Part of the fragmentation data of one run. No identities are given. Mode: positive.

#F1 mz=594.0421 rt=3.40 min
80.0536 (32), 87.0426 (78), 89.0587 (347), 90.0613 (26), 102.0668 (194), 111.0719 (39), 115.0762 (51), 117.0907 (59), 124.0800 (64), 131.0703 (50), 133.0852 (999), 134.0887 (36), 135.0962 (21), 146.0952 (41), 159.0980 (22), 175.0953 (27), 177.1113 (373), 178.1136 (40), 221.1383 (72), 239.1503 (56), 283.1759 (71), 327.2015 (21)

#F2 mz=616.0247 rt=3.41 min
89.0586 (154), 133.0848 (578), 144.0757 (361), 166.0902 (322), 177.1106 (541), 188.1021 (287), 207.0558 (78), 210.1159 (160), 221.1364 (181), 232.1284 (90), 254.1429 (80), 277.0977 (76), 614.0043 (712), 614.3395 (999)

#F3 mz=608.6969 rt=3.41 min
89.0581 (234), 133.0849 (999), 134.0870 (99), 144.0760 (271), 166.0899 (198), 175.0955 (105), 177.1118 (735), 178.1142 (77), 188.1032 (225), 199.0927 (96), 210.1162 (81), 221.1380 (302), 232.1307 (87), 283.1741 (198), 331.1711 (79), 375.1966 (71), 391.1943 (60), 393.2105 (65), 437.2313 (71), 463.2502 (70), 525.2864 (64), 569.3196 (118)

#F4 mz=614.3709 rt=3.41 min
89.0600 (197), 102.0662 (114), 133.0853 (999), 144.0769 (390), 166.0896 (360), 177.1114 (790), 178.1142 (127), 188.1022 (342), 210.1187 (136), 221.1385 (221), 232.1264 (128), 283.1767 (158), 349.1865 (110), 393.2065 (121), 437.2332 (113), 481.2677 (111), 569.3102 (110)

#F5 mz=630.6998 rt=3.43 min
89.0595 (141), 133.0849 (644), 144.0766 (371), 166.0887 (438), 177.1109 (530), 188.1015 (408), 210.1153 (242), 221.1381 (239), 232.1312 (141), 277.1000 (120), 569.3133 (109), 628.6777 (999), 629.0162 (976)

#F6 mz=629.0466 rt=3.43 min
89.0579 (192), 133.0854 (999), 144.0761 (629), 166.0901 (553), 177.1114 (800), 188.1024 (504), 199.0954 (158), 210.1170 (247), 221.1369 (321), 232.1276 (189), 254.1434 (159), 283.1748 (177), 287.1477 (135)

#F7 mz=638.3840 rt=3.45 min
89.0595 (178), 133.0845 (794), 134.0889 (84), 144.0798 (99), 166.0891 (81), 177.1121 (999), 188.1035 (171), 199.0942 (100), 210.1173 (179), 221.1399 (148), 232.1272 (155), 254.1458 (80), 283.1742 (341), 287.1489 (101), 309.1914 (76), 331.1681 (112), 375.1935 (145), 391.1911 (104), 393.2041 (78), 523.2673 (77), 569.3057 (78), 602.0215 (222)

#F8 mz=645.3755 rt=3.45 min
89.0589 (182), 133.0838 (999), 144.0769 (668), 166.0905 (452), 177.1118 (611), 188.1018 (528), 210.1166 (160), 221.1395 (430), 232.1262 (123), 243.1190 (151), 262.1228 (121), 283.1745 (298), 643.3557 (887), 643.6918 (669)

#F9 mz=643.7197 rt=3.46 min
89.0579 (168), 133.0849 (999), 144.0776 (691), 166.0902 (702), 175.0904 (153), 177.1119 (839), 188.1033 (640), 210.1172 (346), 221.1387 (369), 232.1297 (192), 283.1810 (179), 602.0197 (475)

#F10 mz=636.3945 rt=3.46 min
89.0587 (237), 131.0698 (83), 133.0847 (999), 144.0768 (279), 166.0900 (184), 175.0954 (74), 177.1117 (814), 188.1012 (190), 210.1149 (268), 221.1369 (310), 232.1322 (107), 239.1502 (95), 283.1740 (275), 287.1485 (115), 347.1651 (99), 349.1898 (80), 375.1991 (113), 393.2077 (121), 419.2320 (76), 463.2518 (90), 507.2760 (78), 567.3013 (87)

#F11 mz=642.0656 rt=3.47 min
89.0567 (217), 90.0635 (108), 133.0848 (938), 134.0857 (106), 144.0762 (422), 159.0992 (117), 166.0894 (319), 174.0697 (152), 177.1111 (999), 188.1043 (261), 199.0917 (133), 210.1152 (303), 221.1393 (227), 232.1307 (133), 251.0822 (115), 265.1642 (116), 283.1762 (284), 419.2266 (134), 481.2715 (108), 507.2859 (108), 602.0186 (550), 611.3212 (121)

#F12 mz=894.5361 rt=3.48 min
85.0284 (674), 111.0442 (611), 129.0976 (682), 131.0279 (737), 190.0964 (674), 193.0929 (626), 271.1008 (999), 351.0839 (626), 499.0712 (611), 602.1017 (642), 605.2117 (618), 622.0406 (611), 653.2085 (785)

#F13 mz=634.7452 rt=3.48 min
89.0570 (279), 102.0661 (165), 113.0589 (96), 117.0605 (70), 124.0805 (109), 133.0841 (999), 146.0925 (78), 152.0547 (85), 174.0734 (72), 177.1113 (674), 203.1281 (73), 221.1394 (298), 236.2283 (78), 239.1518 (109), 277.0988 (80), 283.1227 (70), 283.1724 (131), 309.1930 (68), 331.1733 (96), 353.2414 (75), 420.2379 (76), 481.2607 (81)

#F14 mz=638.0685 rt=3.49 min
80.0532 (68), 87.0430 (53), 89.0581 (187), 117.0899 (55), 124.0788 (63), 131.0718 (56), 133.0852 (999), 134.0873 (59), 146.0937 (54), 155.0972 (34), 159.0998 (69), 166.0873 (35), 175.0975 (47), 177.1124 (405), 178.1131 (53), 221.1383 (86), 239.1528 (84), 243.1338 (41), 265.1610 (42), 283.1735 (72), 602.0290 (134), 613.3366 (32)

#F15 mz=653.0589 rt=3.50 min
89.0594 (205), 124.0808 (95), 131.0715 (210), 133.0849 (999), 134.0899 (131), 144.0765 (183), 147.0369 (67), 177.0532 (68), 177.1115 (764), 178.1175 (82), 188.1018 (176), 221.1371 (418), 239.1507 (79), 251.0805 (67), 283.1774 (202), 295.0738 (73), 305.1607 (125), 351.0886 (70), 435.2098 (89), 479.2378 (76), 481.2642 (117), 611.3268 (134)

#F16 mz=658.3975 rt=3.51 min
87.0458 (111), 89.0568 (324), 133.0844 (999), 134.0900 (99), 144.0759 (122), 166.0868 (118), 177.0517 (108), 177.1105 (631), 180.1039 (96), 188.1096 (190), 221.1387 (417), 283.1730 (422), 303.0870 (103), 361.1128 (93), 375.2053 (90), 419.2256 (115), 437.2249 (101), 481.2583 (122), 507.2772 (109), 525.2963 (163), 602.0121 (97), 613.3362 (99)

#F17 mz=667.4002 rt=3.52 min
89.0565 (145), 102.0642 (92), 124.0804 (135), 131.0689 (253), 133.0848 (969), 177.1131 (999), 195.1243 (143), 210.1216 (101), 221.1382 (172), 222.1342 (83), 239.1516 (107), 265.1611 (99), 283.1744 (186), 435.2334 (99), 437.2382 (112), 481.2688 (112), 525.2886 (96), 540.0098 (101), 567.3014 (146), 613.3360 (126), 622.0271 (725), 657.3622 (169)

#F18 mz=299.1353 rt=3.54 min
103.0508 (39), 105.0687 (166), 107.0477 (999), 108.0517 (39), 117.0709 (30), 131.0830 (57), 132.0857 (30), 133.0648 (531), 134.0683 (60), 144.0563 (52), 145.0641 (251), 146.0681 (52), 149.0641 (41), 155.0601 (93), 159.0780 (82), 161.0569 (34), 235.1131 (68), 245.0944 (120), 246.1039 (32), 248.0854 (54), 263.1058 (56), 286.0526 (28)

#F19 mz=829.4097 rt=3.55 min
120.0793 (37), 146.0581 (58), 147.0656 (18), 222.1593 (15), 225.1026 (19), 250.1551 (999), 251.1563 (157), 265.1357 (26), 270.1189 (24), 282.1104 (14), 293.1290 (60), 294.1298 (28), 299.1429 (16), 310.1914 (107), 312.2058 (48), 338.1884 (117), 339.1861 (40), 356.1983 (96), 457.2639 (16), 474.2020 (39), 723.3610 (23), 724.3547 (20)

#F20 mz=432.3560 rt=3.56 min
112.0732 (79), 124.1110 (42), 133.0959 (20), 135.1168 (29), 144.0449 (45), 159.1197 (32), 161.1311 (133), 175.1501 (36), 255.2086 (57), 256.2168 (26), 262.9892 (26), 273.2230 (45), 274.2219 (21), 388.0627 (19), 398.3393 (50), 412.3221 (20), 414.2668 (22), 414.3358 (999), 415.3390 (293), 416.3469 (157), 417.3553 (34), 432.3510 (20)

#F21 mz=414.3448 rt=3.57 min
103.0549 (506), 121.1013 (999), 177.0509 (746), 186.0590 (518), 255.2128 (662), 269.1026 (608), 287.1358 (518), 289.0754 (777), 355.0860 (578), 382.1838 (463), 412.1866 (512)

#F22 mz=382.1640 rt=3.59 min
134.0434 (26), 165.0216 (17), 167.0234 (10), 182.0492 (999), 183.0510 (84), 184.0476 (29), 194.0487 (292), 195.0495 (34), 250.1120 (517), 251.1153 (55), 252.1045 (12)

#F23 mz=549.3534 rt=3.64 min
109.0668 (29), 116.0684 (25), 137.0574 (28), 166.0857 (52), 177.1093 (29), 180.1059 (53), 239.0910 (32), 257.1655 (48), 299.1785 (253), 300.1800 (169), 301.1902 (999), 302.1935 (137), 307.0903 (23), 309.1061 (23), 424.2606 (893), 425.2622 (332), 426.2764 (855), 427.2342 (24), 427.2820 (215), 428.2520 (33), 493.9991 (33), 547.3366 (64)

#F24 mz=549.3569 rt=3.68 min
227.1544 (12), 241.1724 (12), 285.1619 (15), 299.1758 (500), 300.1829 (999), 301.1869 (228), 302.1931 (26), 424.2599 (138), 425.2674 (155), 426.2736 (61), 427.2804 (13)

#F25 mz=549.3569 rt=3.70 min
227.1548 (14), 285.1597 (14), 299.1756 (461), 300.1827 (999), 301.1859 (196), 302.1893 (20), 424.2597 (107), 425.2663 (184), 426.2701 (56)

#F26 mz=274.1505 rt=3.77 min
105.0341 (57), 115.0530 (441), 123.0440 (240), 133.0632 (174), 135.0462 (48), 143.0468 (282), 144.0532 (53), 147.0416 (229), 150.0915 (64), 152.1026 (59), 161.0619 (200), 161.1332 (51), 171.0436 (194), 172.0479 (80), 188.9712 (78), 189.0537 (999), 190.0550 (91)

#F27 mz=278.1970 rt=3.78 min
91.0532 (223), 105.0694 (343), 115.0529 (77), 117.0685 (384), 129.0686 (167), 141.0688 (79), 155.0852 (287), 178.0772 (310), 179.0847 (338), 180.0891 (62), 191.0853 (999), 192.0900 (283), 193.0997 (159), 203.0847 (327), 204.0922 (315), 205.1005 (500), 206.1026 (84), 217.1004 (124), 218.1090 (677), 219.1125 (99), 233.1323 (601), 234.1363 (116)

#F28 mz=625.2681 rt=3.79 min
289.9441 (16), 291.9374 (10), 325.1082 (19), 329.9596 (11), 331.9532 (23), 351.9602 (21), 393.9714 (43), 413.9785 (25), 415.9760 (21), 455.9880 (31), 475.9948 (35), 477.9899 (63), 478.9910 (18), 540.0067 (154), 541.0088 (40), 558.0156 (51), 559.0214 (15), 622.0292 (999), 623.0322 (327)

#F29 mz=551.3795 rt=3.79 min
126.0911 (17), 136.1091 (12), 166.0828 (20), 180.1002 (17), 227.1587 (14), 259.1821 (11), 272.1562 (18), 283.1838 (10), 299.1823 (30), 300.1832 (133), 301.1912 (583), 302.1913 (139), 303.1897 (22), 424.2559 (11), 425.2613 (13), 426.2752 (999), 427.2790 (315), 428.2899 (51), 549.3391 (19)

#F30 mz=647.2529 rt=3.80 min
133.1003 (420), 285.1354 (536), 286.1299 (579), 297.1139 (420), 327.1360 (467), 337.1083 (669), 353.1853 (425), 432.1931 (897), 449.1920 (494), 462.2171 (999), 463.1979 (414), 490.1902 (547), 492.2090 (754), 492.7268 (420), 523.2180 (659), 615.2795 (515), 622.0484 (542)

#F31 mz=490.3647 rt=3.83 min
121.0654 (70), 147.1151 (44), 161.0966 (66), 161.1319 (218), 165.0900 (47), 178.1246 (53), 179.1082 (39), 215.1803 (40), 255.2097 (265), 256.2137 (48), 273.2216 (727), 274.2250 (145), 383.2941 (360), 384.2969 (58), 394.3102 (50), 412.3252 (291), 413.3199 (103), 430.3321 (999), 431.3350 (269), 432.3415 (58), 472.3426 (149), 473.3458 (42)

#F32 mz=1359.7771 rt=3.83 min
187.1467 (202), 201.1636 (175), 203.1796 (241), 235.1337 (341), 391.2997 (280), 409.3109 (157), 419.2936 (197), 435.2899 (204), 437.3055 (999), 438.3096 (330), 439.3150 (111), 451.2825 (151), 453.3004 (315), 454.3030 (106), 455.3150 (658), 456.3175 (186), 465.3027 (157), 471.3108 (107), 481.2970 (306), 483.3116 (153), 499.3042 (158), 953.6138 (126)

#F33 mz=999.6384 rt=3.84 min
173.1307 (172), 175.1479 (133), 187.1474 (330), 189.1626 (135), 191.1426 (142), 191.1781 (149), 201.1629 (486), 203.1780 (207), 235.1340 (571), 247.1701 (187), 391.2987 (377), 392.3016 (152), 409.3083 (247), 419.2947 (263), 435.2863 (278), 437.3048 (999), 438.3075 (284), 453.3008 (344), 455.3166 (433), 456.3167 (151), 481.2971 (376), 482.2983 (115)

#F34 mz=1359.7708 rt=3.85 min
173.1319 (137), 187.1471 (255), 191.1785 (147), 201.1642 (243), 203.1785 (269), 235.1334 (340), 391.2994 (333), 409.3080 (205), 419.2947 (223), 435.2914 (250), 437.3047 (999), 438.3083 (330), 439.3207 (158), 451.2833 (121), 453.3003 (360), 455.3154 (586), 456.3199 (177), 465.2968 (157), 471.3146 (114), 481.2948 (329), 483.3106 (151), 499.3051 (161)

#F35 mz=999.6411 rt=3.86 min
173.1317 (147), 175.1479 (133), 187.1480 (398), 189.1627 (207), 191.1415 (162), 191.1796 (227), 199.1467 (138), 201.1637 (472), 203.1793 (177), 235.1317 (513), 391.3002 (359), 392.2997 (157), 409.3080 (209), 419.2912 (238), 435.2856 (260), 437.3057 (999), 438.3105 (353), 453.3009 (375), 455.3153 (416), 456.3209 (140), 471.3045 (131), 481.2945 (378)

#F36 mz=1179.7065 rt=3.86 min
173.1319 (142), 187.1465 (314), 191.1429 (142), 201.1622 (354), 247.1687 (234), 249.1493 (169), 391.3002 (416), 409.3109 (342), 419.2932 (295), 435.2913 (358), 437.3066 (946), 438.3094 (245), 451.2859 (249), 453.3004 (523), 454.3020 (165), 455.3165 (999), 456.3185 (238), 471.3112 (276), 481.2955 (582), 482.2974 (194), 483.3090 (159), 499.3047 (173)

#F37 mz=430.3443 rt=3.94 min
84.0765 (31), 91.0547 (33), 93.0688 (19), 107.0473 (22), 112.0739 (147), 115.9544 (24), 123.0808 (31), 140.1057 (26), 147.1118 (25), 149.1272 (26), 151.0728 (23), 161.1307 (70), 162.1002 (19), 163.1120 (22), 177.1254 (20), 255.2105 (32), 271.2068 (95), 273.2220 (119), 375.1558 (24), 412.3230 (999), 413.3234 (217), 414.3343 (87)

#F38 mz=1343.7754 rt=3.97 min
187.1485 (207), 191.1434 (156), 201.1638 (225), 203.1381 (109), 203.1789 (326), 235.1335 (194), 247.1600 (121), 249.1472 (126), 353.2455 (123), 391.3023 (324), 393.3120 (168), 409.3109 (280), 419.2941 (380), 437.3041 (999), 438.3092 (353), 439.3173 (128), 455.3151 (640), 456.3165 (236), 465.2996 (317), 483.3112 (319), 501.3204 (183), 1325.7252 (128)

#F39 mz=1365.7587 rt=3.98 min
125.0649 (692), 254.1460 (736), 301.0728 (771), 437.3133 (999), 456.3293 (675), 533.2001 (710), 924.1730 (675), 1356.8678 (683)

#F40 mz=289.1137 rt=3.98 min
91.0557 (40), 103.0505 (40), 107.0477 (112), 123.0404 (70), 130.0654 (96), 133.0631 (248), 139.0323 (44), 151.0382 (999), 152.0441 (46), 175.0147 (56), 182.0922 (56), 184.1041 (52), 188.0790 (45), 199.1205 (193), 211.8751 (39), 248.0412 (46), 263.9039 (41)

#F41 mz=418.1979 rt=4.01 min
130.0642 (372), 131.0680 (24), 135.1171 (21), 143.0873 (23), 145.1001 (36), 157.1023 (17), 169.1006 (27), 185.1337 (19), 187.0724 (19), 187.1494 (26), 197.1313 (35), 209.1311 (18), 239.1779 (21), 243.0860 (37), 244.0954 (999), 245.0989 (164), 251.1793 (27), 274.1076 (36), 287.1138 (19), 289.1284 (471), 290.1347 (91), 383.2943 (20)

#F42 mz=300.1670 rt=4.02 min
103.0536 (46), 112.0750 (61), 115.0545 (31), 131.0488 (160), 138.0882 (92), 141.0685 (883), 142.0734 (116), 147.0449 (40), 149.0584 (101), 151.1016 (61), 168.0586 (42), 169.0644 (999), 170.0691 (134), 171.0755 (29), 173.0612 (32), 174.0622 (24), 187.0748 (264), 197.0595 (300), 198.0606 (60), 215.0698 (330), 216.0720 (56), 243.1517 (34)

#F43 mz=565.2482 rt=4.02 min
121.0635 (151), 147.0448 (48), 164.0668 (61), 171.0417 (48), 219.0798 (114), 223.0706 (46), 233.1044 (44), 235.0822 (47), 237.0940 (122), 238.0943 (45), 239.1090 (53), 242.1172 (78), 247.0739 (355), 248.0816 (51), 263.0721 (130), 265.0854 (999), 266.0888 (260), 291.0655 (667), 292.0681 (156), 393.6570 (38), 402.1749 (97), 563.3559 (81)

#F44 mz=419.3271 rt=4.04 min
130.0632 (206), 145.0972 (159), 147.1144 (117), 157.1004 (87), 161.1319 (127), 169.0945 (88), 183.1150 (160), 184.1263 (74), 185.1304 (101), 197.1309 (138), 225.1639 (88), 239.1782 (70), 243.0896 (96), 244.0949 (999), 245.1019 (202), 251.1835 (76), 265.1950 (86), 289.1260 (478), 295.1429 (98), 365.2789 (91), 383.2953 (113), 401.3043 (91)

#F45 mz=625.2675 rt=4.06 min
289.9444 (18), 290.9275 (12), 293.0815 (14), 307.0970 (22), 325.1071 (64), 326.1107 (13), 331.9549 (27), 351.0869 (34), 351.9603 (17), 393.9698 (37), 413.9768 (26), 415.9716 (25), 455.9875 (31), 475.9950 (38), 477.9888 (68), 478.9900 (14), 540.0066 (148), 541.0085 (43), 558.0173 (49), 559.0198 (16), 622.0291 (999), 623.0316 (340)

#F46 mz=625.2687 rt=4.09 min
201.0530 (13), 293.0805 (25), 307.0971 (42), 325.1072 (123), 326.1106 (28), 331.9561 (25), 351.0844 (70), 351.9593 (16), 352.0918 (19), 393.9720 (42), 413.9775 (24), 415.9721 (23), 455.9875 (37), 462.1905 (19), 475.9942 (39), 477.9903 (64), 478.9919 (17), 540.0052 (150), 541.0084 (48), 558.0152 (58), 622.0283 (999), 623.0310 (329)

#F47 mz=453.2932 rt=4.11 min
119.0873 (210), 131.0482 (114), 149.1292 (182), 151.0722 (138), 161.1317 (117), 163.1083 (121), 177.1337 (117), 186.0885 (176), 187.1408 (134), 189.1526 (158), 199.1511 (190), 326.1250 (164), 351.2520 (999), 352.2585 (215), 375.2495 (592), 376.2527 (204), 393.2602 (288), 394.2600 (214), 416.1466 (176), 417.1609 (114), 434.1631 (174), 451.2540 (114)

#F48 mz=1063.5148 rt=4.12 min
115.0363 (24), 133.0482 (16), 145.0489 (82), 163.0584 (114), 227.1445 (17), 241.0698 (22), 259.0823 (29), 295.1010 (128), 295.2043 (26), 296.1052 (15), 325.1122 (89), 326.1149 (21), 331.2253 (106), 332.2318 (18), 409.2750 (24), 427.2816 (76), 428.2862 (29), 445.2942 (999), 446.2977 (237), 447.2964 (41), 607.3481 (105), 608.3530 (42)

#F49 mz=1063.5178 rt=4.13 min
115.0379 (17), 133.0490 (14), 145.0489 (84), 163.0598 (113), 259.0823 (30), 295.1027 (91), 295.2070 (17), 313.2161 (25), 325.1119 (96), 326.1147 (18), 331.2265 (111), 332.2280 (30), 409.2743 (27), 410.2743 (14), 427.2840 (108), 428.2880 (36), 445.2947 (999), 446.2984 (251), 447.3015 (49), 589.3398 (15), 607.3460 (135), 608.3507 (37)

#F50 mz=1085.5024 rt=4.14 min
101.0594 (631), 155.0680 (999), 159.0615 (659), 199.0975 (548), 231.1231 (631), 446.2915 (603), 592.2465 (534), 607.3364 (895), 978.3045 (569)

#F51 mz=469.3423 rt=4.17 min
105.0692 (364), 107.0852 (357), 119.0850 (535), 121.1003 (351), 131.0869 (330), 133.0997 (496), 145.1007 (526), 147.1163 (337), 157.1005 (261), 159.1166 (810), 161.1314 (362), 173.1320 (580), 175.1472 (385), 185.1308 (477), 187.1479 (980), 189.1640 (414), 199.1480 (792), 201.1626 (999), 203.1422 (551), 213.1635 (499), 219.1746 (463), 405.3133 (570)

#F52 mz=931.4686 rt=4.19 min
145.0489 (74), 159.0649 (62), 213.1083 (53), 313.2204 (66), 331.2266 (164), 427.2866 (106), 428.2846 (63), 431.1727 (63), 445.2951 (999), 446.2971 (419), 447.2979 (48), 525.3387 (54), 527.3248 (59), 533.2794 (47)

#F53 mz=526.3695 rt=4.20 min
105.0682 (230), 129.1040 (263), 132.0859 (206), 192.0397 (261), 205.1179 (201), 225.1618 (248), 241.1321 (232), 251.1614 (201), 410.2746 (227), 427.2717 (225), 455.2989 (325), 456.3020 (276), 473.3058 (999), 474.3186 (343), 507.3054 (253), 508.3376 (266)

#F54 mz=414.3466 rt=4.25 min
107.0841 (74), 109.1003 (107), 114.0915 (88), 121.1003 (80), 126.1252 (150), 133.0975 (125), 135.1161 (69), 145.1012 (107), 147.1167 (254), 151.1101 (75), 157.0986 (301), 159.1158 (237), 173.1324 (108), 175.1122 (122), 197.1329 (73), 211.1464 (106), 253.1952 (999), 254.1971 (166), 271.2056 (597), 272.2075 (88), 396.3248 (895), 397.3277 (252)

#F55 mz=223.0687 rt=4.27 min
73.0434 (71), 133.0106 (88), 164.9881 (70), 169.0367 (268), 170.0338 (102), 191.0012 (346), 192.0001 (394), 198.9566 (76), 207.0318 (707), 208.0341 (90), 209.0110 (999), 210.0080 (179), 211.0099 (171), 213.0742 (71)

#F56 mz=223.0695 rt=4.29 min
107.0472 (110), 133.0141 (132), 144.0652 (116), 164.9850 (100), 169.0387 (308), 170.0349 (199), 171.0141 (150), 173.0144 (145), 190.9615 (95), 190.9990 (999), 191.9998 (207), 192.9948 (95), 194.9958 (106), 196.9744 (172), 207.0328 (861), 208.0302 (241), 208.9639 (95), 209.0121 (888), 210.0131 (437), 213.0099 (157), 214.9875 (180), 217.0087 (118)

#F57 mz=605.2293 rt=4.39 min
126.0909 (46), 137.0241 (28), 163.0594 (38), 253.1232 (25), 315.0457 (123), 316.0517 (42), 328.0775 (28), 329.0351 (27), 329.0892 (57), 339.2170 (48), 378.0913 (27), 406.0877 (87), 420.1039 (25), 462.1155 (34), 478.1148 (29), 479.1235 (88), 480.1295 (999), 481.1310 (255), 482.1438 (58), 483.1408 (29), 555.6552 (26), 603.2556 (26)

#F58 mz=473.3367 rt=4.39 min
95.0867 (294), 122.0966 (290), 145.1022 (461), 160.0824 (305), 171.0847 (273), 177.1661 (287), 179.0690 (297), 245.1420 (283), 258.1406 (273), 269.0850 (283), 336.1732 (326), 347.2265 (276), 471.3100 (999)

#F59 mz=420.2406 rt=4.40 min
86.0951 (25), 108.0794 (31), 119.0488 (153), 130.0638 (326), 131.0668 (44), 138.0900 (48), 145.1004 (34), 166.0835 (333), 180.1022 (114), 183.0446 (26), 185.1072 (71), 199.1255 (107), 222.1136 (44), 223.1117 (26), 255.1485 (172), 280.1162 (48), 294.1441 (27), 295.1440 (999), 296.1461 (218), 297.1609 (122), 305.3013 (29), 331.2183 (37)

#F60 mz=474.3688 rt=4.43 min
107.0835 (45), 121.1014 (71), 130.0667 (56), 131.0834 (64), 135.1144 (43), 147.1151 (79), 149.0943 (247), 161.1314 (389), 162.1304 (69), 163.1104 (144), 255.2096 (274), 256.2138 (127), 273.2216 (999), 274.2244 (211), 357.2814 (53), 385.3119 (201), 396.3261 (152), 397.3073 (50), 414.3367 (810), 415.3379 (328), 456.3478 (123), 457.3500 (52)

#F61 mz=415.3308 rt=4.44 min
135.1144 (176), 143.0812 (173), 145.1000 (300), 147.1180 (175), 149.1327 (147), 157.0991 (210), 161.1320 (649), 162.1337 (149), 169.0991 (168), 173.1330 (155), 183.1181 (203), 197.1340 (154), 211.1470 (210), 251.1764 (143), 253.1929 (278), 255.2106 (704), 269.1904 (140), 273.2239 (999), 274.2251 (173), 379.3012 (146), 398.3414 (573), 399.3498 (155)

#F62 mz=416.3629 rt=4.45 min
107.0856 (51), 114.0891 (74), 124.1120 (58), 126.1263 (113), 133.0995 (36), 135.1156 (78), 145.0996 (84), 147.1162 (172), 149.1324 (53), 159.1163 (129), 161.1318 (922), 162.1357 (140), 163.1124 (57), 173.1302 (67), 199.1496 (33), 215.1799 (44), 255.2104 (761), 256.2145 (141), 273.2206 (999), 274.2259 (204), 398.3416 (916), 399.3434 (257)

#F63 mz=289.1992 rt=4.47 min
122.0953 (100), 199.0865 (448), 199.1183 (72), 200.1349 (73), 213.1007 (481), 214.1061 (224), 215.1106 (108), 215.1537 (116), 226.1252 (81), 227.1196 (156), 228.1253 (631), 229.1306 (331), 231.1502 (206), 241.1375 (76), 242.1405 (212), 243.1494 (999), 244.1503 (267), 257.1646 (328), 258.1718 (951), 259.1428 (273), 259.1751 (235), 260.1449 (77)

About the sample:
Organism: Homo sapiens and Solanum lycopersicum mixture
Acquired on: maXis
Preparation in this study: Extraction in 70/30 MeOH/water, Oasis HLB SPE, resuspension with amitriptyline internal standard. UHPLC on Kinetex C18 or C18 polar columns, Maxis II qTOF, positive mode, triplicate injections.
Study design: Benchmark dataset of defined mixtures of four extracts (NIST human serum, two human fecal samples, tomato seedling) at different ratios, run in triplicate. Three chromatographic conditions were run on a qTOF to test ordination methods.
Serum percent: 0
Extract: 70/30 methanol/water, SPE Oasis HLB
Material: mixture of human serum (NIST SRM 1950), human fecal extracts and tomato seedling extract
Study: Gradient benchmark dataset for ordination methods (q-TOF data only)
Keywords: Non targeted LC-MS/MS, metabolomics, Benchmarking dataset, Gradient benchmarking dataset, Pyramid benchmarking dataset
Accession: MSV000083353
